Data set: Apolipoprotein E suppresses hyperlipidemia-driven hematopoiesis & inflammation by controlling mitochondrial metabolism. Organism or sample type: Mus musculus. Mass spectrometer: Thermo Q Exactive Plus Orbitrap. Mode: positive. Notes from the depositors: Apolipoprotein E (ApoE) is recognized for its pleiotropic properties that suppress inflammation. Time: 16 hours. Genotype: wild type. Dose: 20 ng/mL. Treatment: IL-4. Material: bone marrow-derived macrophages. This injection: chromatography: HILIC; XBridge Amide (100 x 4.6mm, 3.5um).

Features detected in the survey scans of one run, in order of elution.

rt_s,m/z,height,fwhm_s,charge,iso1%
535,122.0811,1.4e6,15,-,-
535,584.0281,1.3e6,5,-,-
535,666.0311,1.0e6,8,-,-
535,217.0057,9.8e5,11,-,-
535,162.0500,9.4e5,15,-,-
535,104.9872,9.1e5,16,-,-
535,123.9714,7.6e5,11,-,-
535,324.0398,6.4e5,13,-,-
535,187.0929,6.1e5,20,-,-
535,344.9840,6.1e5,11,-,-
535,105.0320,5.6e5,11,-,-
535,242.0372,5.2e5,8,-,-
535,262.9816,5.0e5,7,-,-
535,104.9845,3.6e5,16,-,-
535,326.0559,3.3e5,16,-,-
535,258.0692,3.2e5,15,-,-
535,488.0462,2.7e5,7,-,-
535,104.9792,2.7e5,23,-,-
535,64.0090,2.1e5,33,-,-
536,299.0088,1.4e6,11,-,-
536,875.5135,1.0e6,8,-,-
536,588.5048,1.0e6,8,-,-
536,381.0118,7.1e5,15,-,-
536,176.0657,6.7e5,10,-,-
536,203.9775,6.0e5,18,-,-
536,637.9583,4.3e5,7,-,-
536,298.0241,3.1e5,21,-,-
538,752.5097,1.5e6,7,2,45
538,711.5084,1.4e6,7,-,-
538,670.5076,1.4e6,7,-,-
538,793.5118,1.3e6,7,-,-
538,629.5057,1.2e6,7,-,-
538,336.9851,9.3e5,33,-,-
538,834.5133,9.2e5,7,-,-
538,268.8327,7.7e5,29,-,-
538,186.9804,6.0e5,15,-,-
538,426.9862,3.8e5,21,-,-
538,590.9927,2.5e5,10,-,-
538,187.0203,2.5e5,13,-,-
540,205.0683,8.3e5,10,-,-
